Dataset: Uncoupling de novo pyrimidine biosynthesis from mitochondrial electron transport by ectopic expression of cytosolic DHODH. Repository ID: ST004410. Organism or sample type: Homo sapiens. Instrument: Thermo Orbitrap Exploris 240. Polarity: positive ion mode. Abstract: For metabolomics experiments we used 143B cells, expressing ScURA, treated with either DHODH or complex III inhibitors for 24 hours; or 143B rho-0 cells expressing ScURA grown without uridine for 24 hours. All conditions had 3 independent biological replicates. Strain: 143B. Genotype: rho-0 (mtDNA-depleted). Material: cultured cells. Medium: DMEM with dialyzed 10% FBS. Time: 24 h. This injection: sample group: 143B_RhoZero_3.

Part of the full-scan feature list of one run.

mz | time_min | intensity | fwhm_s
176.038 | 2.84 | 8.4e4 | 16
134.027 | 2.84 | 6.4e4 | 8
480.232 | 2.84 | 6.0e4 | 10
157.170 | 2.84 | 5.7e4 | 45
220.125 | 2.85 | 5.1e5 | 7
166.086 | 2.85 | 2.8e5 | 8
304.074 | 2.85 | 1.5e5 | 15
362.059 | 2.85 | 8.4e4 | 15
280.056 | 2.85 | 6.6e4 | 13
435.177 | 2.85 | 6.4e4 | 16
327.008 | 2.87 | 2.2e5 | 201
484.196 | 2.87 | 5.8e4 | 11
146.165 | 2.88 | 1.2e5 | 36
306.122 | 2.88 | 1.0e5 | 16
89.107 | 2.88 | 8.8e4 | 61
132.066 | 2.88 | 6.3e4 | 16
243.097 | 2.88 | 5.8e4 | 11
331.002 | 2.90 | 7.1e4 | 123
405.200 | 2.91 | 5.5e4 | 57
162.076 | 2.93 | 6.2e4 | 17
307.131 | 2.95 | 6.9e4 | 13
242.284 | 2.96 | 1.6e5 | 31
182.056 | 2.98 | 6.7e4 | 11
304.291 | 2.99 | 8.6e4 | 8
305.299 | 3.01 | 5.9e4 | 12
268.104 | 3.05 | 4.8e5 | 13
195.123 | 3.05 | 4.0e5 | 42
236.051 | 3.05 | 6.8e4 | 14
205.118 | 3.07 | 9.6e4 | 22
353.117 | 3.13 | 4.0e5 | 18
246.145 | 3.15 | 1.1e5 | 28
156.066 | 3.15 | 1.0e5 | 16
375.099 | 3.15 | 1.0e5 | 18
174.076 | 3.18 | 7.3e4 | 20
136.062 | 3.23 | 2.7e5 | 14
96.045 | 3.24 | 7.8e4 | 14
62.982 | 3.26 | 6.0e4 | 55
241.155 | 3.27 | 3.4e5 | 231
167.090 | 3.34 | 5.5e5 | 10
230.248 | 3.34 | 3.6e5 | 33
146.118 | 3.34 | 7.2e4 | 14
192.069 | 3.35 | 6.6e4 | 10
114.066 | 3.37 | 8.2e4 | 12
115.087 | 3.37 | 8.0e4 | 9
195.996 | 3.37 | 5.9e4 | 18
121.084 | 3.42 | 2.4e5 | 5
250.043 | 3.42 | 1.0e5 | 25
294.155 | 3.43 | 9.1e4 | 18
212.090 | 3.43 | 7.5e4 | 11
167.083 | 3.43 | 6.7e4 | 5
166.079 | 3.46 | 1.1e5 | 15
277.126 | 3.46 | 6.8e4 | 10
190.107 | 3.48 | 5.6e5 | 38
166.081 | 3.49 | 4.1e5 | 4
132.102 | 3.49 | 3.7e5 | 6
397.111 | 3.49 | 1.8e5 | 10
421.138 | 3.49 | 1.6e5 | 13
166.078 | 3.49 | 1.0e5 | 12
237.087 | 3.51 | 3.0e5 | 13
445.165 | 3.51 | 2.9e5 | 17
212.101 | 3.51 | 8.0e4 | 20
780.553 | 3.51 | 5.5e4 | 15
210.050 | 3.52 | 1.0e6 | 15
250.051 | 3.52 | 6.4e5 | 21
166.091 | 3.52 | 4.5e5 | 13
732.554 | 3.52 | 3.7e5 | 14
167.084 | 3.52 | 2.2e5 | 14
259.069 | 3.52 | 1.2e5 | 10
213.095 | 3.52 | 8.8e4 | 19
377.174 | 3.52 | 8.8e4 | 10
207.113 | 3.52 | 8.6e4 | 8
107.049 | 3.52 | 8.4e4 | 11
320.295 | 3.52 | 7.0e4 | 43
226.925 | 3.52 | 6.3e4 | 13
277.095 | 3.52 | 5.9e4 | 15
367.198 | 3.52 | 5.5e4 | 15
784.585 | 3.52 | 5.5e4 | 18
786.601 | 3.54 | 1.5e5 | 15
361.075 | 3.54 | 1.4e5 | 15
167.087 | 3.54 | 1.2e5 | 8
260.124 | 3.54 | 1.0e5 | 15
178.006 | 3.54 | 8.3e4 | 15
548.136 | 3.54 | 8.0e4 | 10
212.088 | 3.54 | 7.3e4 | 20
315.301 | 3.54 | 6.8e4 | 70
209.069 | 3.54 | 5.7e4 | 25
240.152 | 3.54 | 5.6e4 | 21
121.084 | 3.56 | 8.5e5 | 11
203.103 | 3.56 | 6.0e5 | 18
149.060 | 3.56 | 5.3e5 | 11
404.218 | 3.56 | 3.8e5 | 15
188.068 | 3.56 | 3.2e5 | 10
131.049 | 3.56 | 2.5e5 | 12
186.076 | 3.56 | 2.3e5 | 18
103.054 | 3.56 | 2.2e5 | 13
216.067 | 3.56 | 2.0e5 | 94
190.086 | 3.56 | 1.9e5 | 11
193.095 | 3.56 | 1.7e5 | 24
255.145 | 3.56 | 9.4e4 | 26
706.539 | 3.56 | 9.3e4 | 14
808.585 | 3.56 | 7.3e4 | 15
239.100 | 3.56 | 6.7e4 | 19
353.147 | 3.56 | 6.1e4 | 9
167.084 | 3.57 | 2.1e5 | 4
332.170 | 3.57 | 7.5e4 | 7
330.009 | 3.57 | 6.0e4 | 19
227.139 | 3.59 | 8.9e4 | 33
371.193 | 3.59 | 7.3e4 | 13
319.140 | 3.59 | 5.9e4 | 22
189.073 | 3.60 | 5.4e5 | 14
212.090 | 3.60 | 8.2e4 | 5
204.042 | 3.60 | 5.7e4 | 12
103.087 | 3.62 | 7.6e5 | 4
98.071 | 3.62 | 5.1e5 | 4
101.071 | 3.62 | 2.1e5 | 4
112.087 | 3.62 | 1.2e5 | 9
384.177 | 3.62 | 8.1e4 | 12
319.055 | 3.63 | 2.6e5 | 18
239.106 | 3.63 | 2.4e5 | 26
274.176 | 3.65 | 2.6e5 | 21
212.098 | 3.65 | 2.1e5 | 9
330.060 | 3.65 | 6.9e4 | 19
295.028 | 3.65 | 6.4e4 | 15
139.098 | 3.67 | 9.7e4 | 14
281.140 | 3.68 | 6.6e4 | 8
119.070 | 3.68 | 5.9e4 | 111
344.089 | 3.70 | 1.4e5 | 21
107.967 | 3.71 | 2.5e5 | 15
261.088 | 3.71 | 1.1e5 | 29
404.032 | 3.71 | 8.4e4 | 10
241.080 | 3.73 | 1.0e6 | 15
322.107 | 3.73 | 1.3e5 | 19
258.991 | 3.79 | 1.8e5 | 20
470.079 | 3.81 | 7.4e4 | 22
228.098 | 3.84 | 4.6e5 | 25
161.092 | 3.85 | 8.9e4 | 21
130.050 | 3.87 | 7.9e5 | 13
410.016 | 3.87 | 7.7e4 | 16
212.089 | 3.87 | 6.1e4 | 25
187.108 | 3.88 | 5.4e5 | 19
217.118 | 3.91 | 3.2e5 | 45
188.111 | 3.93 | 5.6e4 | 19
212.090 | 3.95 | 5.6e4 | 8
322.161 | 3.96 | 9.1e4 | 31
189.988 | 3.99 | 5.5e4 | 23
174.014 | 4.02 | 6.2e5 | 15
195.123 | 4.02 | 3.9e5 | 32
129.102 | 4.02 | 1.4e5 | 13
627.088 | 4.02 | 6.0e4 | 26
130.050 | 4.04 | 1.1e6 | 10
325.038 | 4.04 | 4.1e5 | 31
162.076 | 4.04 | 3.8e5 | 9
454.081 | 4.04 | 7.3e4 | 24
414.086 | 4.04 | 6.4e4 | 24
263.061 | 4.05 | 2.0e5 | 30
174.014 | 4.07 | 6.5e5 | 7
303.056 | 4.07 | 3.8e5 | 27
385.102 | 4.07 | 3.0e5 | 33
209.092 | 4.07 | 1.3e5 | 5
476.063 | 4.07 | 1.1e5 | 28
310.140 | 4.07 | 8.0e4 | 24
370.234 | 4.09 | 6.2e5 | 43
184.060 | 4.09 | 4.2e5 | 26
202.071 | 4.09 | 2.2e5 | 27
536.126 | 4.09 | 9.7e4 | 26
326.042 | 4.09 | 7.2e4 | 25
459.170 | 4.09 | 5.4e4 | 16
452.168 | 4.10 | 1.1e5 | 24
201.087 | 4.12 | 1.4e5 | 26
474.150 | 4.12 | 6.3e4 | 25
132.123 | 4.12 | 5.8e4 | 11
130.050 | 4.13 | 1.1e6 | 8
195.123 | 4.13 | 3.5e5 | 4
133.108 | 4.13 | 1.2e5 | 16
84.044 | 4.13 | 1.2e5 | 48
173.128 | 4.13 | 9.3e4 | 16
808.585 | 4.13 | 7.9e4 | 14
610.185 | 4.13 | 5.7e4 | 21
132.105 | 4.15 | 4.7e5 | 13
257.053 | 4.15 | 3.4e5 | 26
761.589 | 4.15 | 1.2e5 | 24
134.106 | 4.16 | 2.2e5 | 20
133.099 | 4.16 | 1.8e5 | 22
350.192 | 4.16 | 1.5e5 | 19
226.927 | 4.16 | 5.8e4 | 14
190.107 | 4.18 | 8.6e5 | 7
174.014 | 4.18 | 5.8e5 | 7
226.925 | 4.18 | 6.0e4 | 18
204.123 | 4.19 | 9.1e5 | 23
191.103 | 4.19 | 1.0e5 | 24
444.271 | 4.19 | 6.8e4 | 16
200.237 | 4.21 | 1.2e5 | 41
300.121 | 4.23 | 8.7e4 | 29
514.313 | 4.23 | 7.5e4 | 45
130.159 | 4.24 | 1.0e6 | 9
190.107 | 4.24 | 8.0e5 | 10
132.103 | 4.26 | 8.1e5 | 7
116.071 | 4.26 | 1.5e5 | 20
163.079 | 4.26 | 1.0e5 | 15
225.085 | 4.26 | 6.3e4 | 46
